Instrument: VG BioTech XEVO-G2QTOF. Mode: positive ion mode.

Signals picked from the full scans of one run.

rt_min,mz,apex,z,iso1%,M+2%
7.42,201.974,3.8e2,-,-,-
7.42,156.967,3.8e2,-,-,-
7.42,241.888,3.3e2,-,-,-
7.42,110.524,3.8e2,-,-,-
7.42,112.519,5.7e2,-,-,-
7.42,91.506,4.5e2,-,-,-
7.43,241.884,4.4e2,-,-,-
7.43,186.982,4.2e2,-,-,-
7.44,171.151,3.6e2,-,-,-
7.44,111.985,3.3e2,-,-,-
7.44,182.963,3.9e2,-,-,-
7.45,223.988,3.6e2,-,-,-
7.45,156.965,3.6e2,-,-,-
7.45,158.002,3.5e2,-,-,-
7.45,141.984,4.2e2,-,-,-
7.45,90.503,6.4e2,-,-,-
7.45,201.974,3.4e2,-,-,-
7.46,102.129,3.4e2,-,-,-
7.46,99.514,4.4e2,-,-,-
7.47,171.148,3.7e2,-,-,-
7.47,186.983,5.5e2,-,-,-
7.47,113.017,5.0e2,-,-,-
7.48,90.499,3.5e2,-,-,-
7.48,113.964,4.6e2,-,-,-
7.48,174.957,3.6e2,-,-,-
7.48,199.988,5.0e2,-,-,-
7.49,140.996,4.8e2,-,-,-
7.49,91.504,4.6e2,-,-,-
7.49,158.004,3.6e2,-,-,-
7.49,112.520,7.3e2,-,-,-
7.49,171.149,4.2e2,-,-,-
7.49,282.908,3.9e2,-,-,-
7.50,186.984,3.3e2,-,-,-
7.51,98.513,3.5e2,-,-,-
7.52,102.128,4.0e2,-,-,-
7.52,199.991,3.2e2,-,-,-
7.52,139.985,7.0e2,-,-,-
7.52,102.132,3.2e2,-,-,-
7.53,241.886,4.4e2,-,-,-
7.53,140.996,4.5e2,-,-,-
7.53,158.004,3.7e2,-,-,-
7.53,171.995,4.2e2,-,-,-
7.54,116.072,4.4e2,-,-,-
7.54,110.522,4.1e2,-,-,-
7.55,156.968,3.2e2,-,-,-
7.55,171.994,3.8e2,-,-,-
7.55,140.995,3.4e2,-,-,-
7.56,96.962,3.3e2,-,-,-
7.56,199.987,5.2e2,-,-,-
7.57,158.005,4.7e2,-,-,-
7.57,241.882,5.1e2,-,-,-
7.57,186.982,4.4e2,-,-,-
7.58,284.912,3.5e2,-,-,-
7.58,91.505,4.5e2,-,-,-
7.59,140.997,4.4e2,-,-,-
7.59,98.513,4.1e2,-,-,-
7.59,156.991,3.2e2,-,-,-
7.60,141.983,4.6e2,-,-,-
7.60,110.519,4.0e2,-,-,-
7.60,182.960,3.4e2,-,-,-
7.60,156.967,3.6e2,-,-,-
7.60,98.511,3.2e2,-,-,-
7.61,109.023,3.5e2,-,-,-
7.61,223.991,3.6e2,-,-,-
7.61,284.913,3.7e2,-,-,-
7.62,171.152,4.0e2,-,-,-
7.62,91.499,4.1e2,-,-,-
7.62,102.125,3.4e2,-,-,-
7.63,258.889,3.2e2,-,-,-
7.63,112.518,4.5e2,-,-,-
7.63,110.522,3.9e2,-,-,-
7.64,159.963,3.2e2,-,-,-
7.64,171.150,4.3e2,-,-,-
7.65,91.505,4.3e2,-,-,-
7.65,158.004,3.7e2,-,-,-
7.65,137.989,4.4e2,-,-,-
7.66,110.525,3.6e2,-,-,-
7.66,113.961,3.6e2,-,-,-
7.66,111.984,4.0e2,-,-,-
7.67,169.975,4.6e2,-,-,-
7.67,96.961,3.3e2,-,-,-
7.67,98.513,3.3e2,-,-,-
7.67,182.964,3.4e2,-,-,-
7.68,223.990,3.2e2,-,-,-
7.69,98.513,4.1e2,-,-,-
7.69,102.128,3.6e2,-,-,-
7.69,113.963,4.1e2,-,-,-
7.70,91.504,4.8e2,-,-,-
7.70,137.988,5.4e2,-,-,-
7.71,156.991,3.4e2,-,-,-
7.71,158.005,5.1e2,-,-,-
7.71,131.535,3.3e2,-,-,-
7.71,241.886,4.8e2,-,-,-
7.72,186.983,6.1e2,-,-,-
7.72,201.977,3.4e2,-,-,-
7.72,169.978,6.0e2,-,-,-
7.72,171.148,4.0e2,-,-,-
7.73,99.512,3.8e2,-,-,-
7.73,171.997,3.4e2,-,-,-
7.73,186.980,4.9e2,-,-,-
7.73,156.990,3.8e2,-,-,-
7.74,131.536,3.7e2,-,-,-
7.74,112.518,3.4e2,-,-,-
7.75,102.128,5.2e2,-,-,-
7.75,116.072,4.1e2,-,-,-
7.75,245.080,5.2e2,-,-,-
7.76,223.988,3.5e2,-,-,-
7.77,137.990,3.7e2,-,-,-
7.77,158.004,3.7e2,-,-,-
7.77,199.992,3.6e2,-,-,-
7.77,143.961,3.3e2,-,-,-
7.78,141.985,5.1e2,-,-,-
7.78,241.885,4.8e2,-,-,-
7.78,154.991,5.9e2,-,-,-
7.78,115.966,3.2e2,-,-,-
7.79,199.989,4.9e2,-,-,-
7.79,140.993,3.8e2,-,-,-
7.79,91.503,5.8e2,-,-,-
7.79,110.524,3.4e2,-,-,-
7.82,182.963,3.3e2,-,-,-
7.82,171.151,5.2e2,-,-,-
7.82,98.513,3.9e2,-,-,-
7.82,102.128,3.8e2,-,-,-
7.82,112.520,5.5e2,-,-,-
7.83,113.964,4.8e2,-,-,-
7.84,128.952,6.8e2,-,-,-
7.84,223.988,3.5e2,-,-,-
7.85,91.506,5.5e2,-,-,-
7.85,91.503,4.1e2,-,-,-
7.86,113.017,6.4e2,-,-,-
7.86,182.961,3.8e2,-,-,-
7.86,241.884,4.5e2,-,-,-
7.86,171.994,4.0e2,-,-,-
7.86,174.956,3.2e2,-,-,-
7.86,186.983,5.5e2,-,-,-
7.86,223.990,3.7e2,-,-,-
7.87,112.520,7.4e2,-,-,-
7.87,199.989,4.4e2,1,23,-
7.88,171.151,5.7e2,-,-,-
7.89,156.969,3.8e2,-,-,-
7.89,284.911,4.0e2,-,-,-
7.90,137.989,4.8e2,-,-,-
7.90,199.986,3.8e2,-,-,-
7.90,91.503,5.1e2,-,-,-
7.90,154.991,7.2e2,-,-,-
7.90,144.986,3.4e2,-,-,-
7.91,171.991,3.7e2,-,-,-
7.91,113.020,3.2e2,-,-,-
7.91,116.072,5.4e2,-,-,-
7.91,199.986,3.5e2,-,-,-
7.92,113.018,6.7e2,-,-,-
7.92,169.979,5.7e2,-,-,-
7.93,241.885,4.8e2,-,-,-
7.93,158.004,4.3e2,-,-,-
7.93,102.129,3.3e2,-,-,-
7.94,130.009,3.4e2,-,-,-
7.94,318.298,4.8e2,-,-,-
7.95,141.983,4.8e2,-,-,-
7.95,91.505,5.3e2,-,-,-
7.95,109.523,3.3e2,-,-,-
7.96,140.998,3.9e2,-,-,-
7.97,199.988,4.0e2,-,-,-
7.97,98.512,3.3e2,-,-,-
7.97,284.912,3.5e2,-,-,-
7.98,90.501,4.7e2,-,-,-
7.98,241.885,3.6e2,-,-,-
7.98,99.514,3.4e2,-,-,-
7.98,91.504,4.7e2,-,-,-
7.98,182.985,7.0e2,-,-,-
7.98,171.152,3.2e2,-,-,-
7.99,186.982,5.5e2,-,-,-
7.99,182.965,3.7e2,-,-,-
7.99,223.989,4.9e2,-,-,-
7.99,110.521,4.4e2,-,-,-
8.00,158.006,3.8e2,-,-,-
8.00,140.996,5.1e2,-,-,-
8.01,102.129,5.5e2,-,-,-
8.01,223.992,4.3e2,-,-,-
8.01,171.149,3.8e2,-,-,-
8.02,186.981,4.6e2,-,-,-
8.03,158.004,3.6e2,-,-,-
8.03,223.991,3.9e2,-,-,-
8.03,159.965,3.2e2,-,-,-
8.04,156.991,4.4e2,-,-,-
8.04,98.514,3.9e2,-,-,-
8.05,186.981,6.1e2,-,-,-
8.05,284.911,3.2e2,-,-,-
8.05,282.912,3.7e2,-,-,-
8.06,110.521,4.2e2,-,-,-
8.07,223.988,3.9e2,-,-,-
8.07,112.517,3.7e2,-,-,-
8.07,102.130,3.5e2,-,-,-
8.07,241.885,3.9e2,-,-,-
8.08,91.502,6.2e2,-,-,-
8.08,159.963,4.1e2,-,-,-
8.08,113.964,3.7e2,-,-,-
8.08,128.952,7.4e2,-,-,-
8.08,140.997,3.6e2,-,-,-
8.09,156.965,3.3e2,-,-,-
8.09,110.523,4.7e2,-,-,-
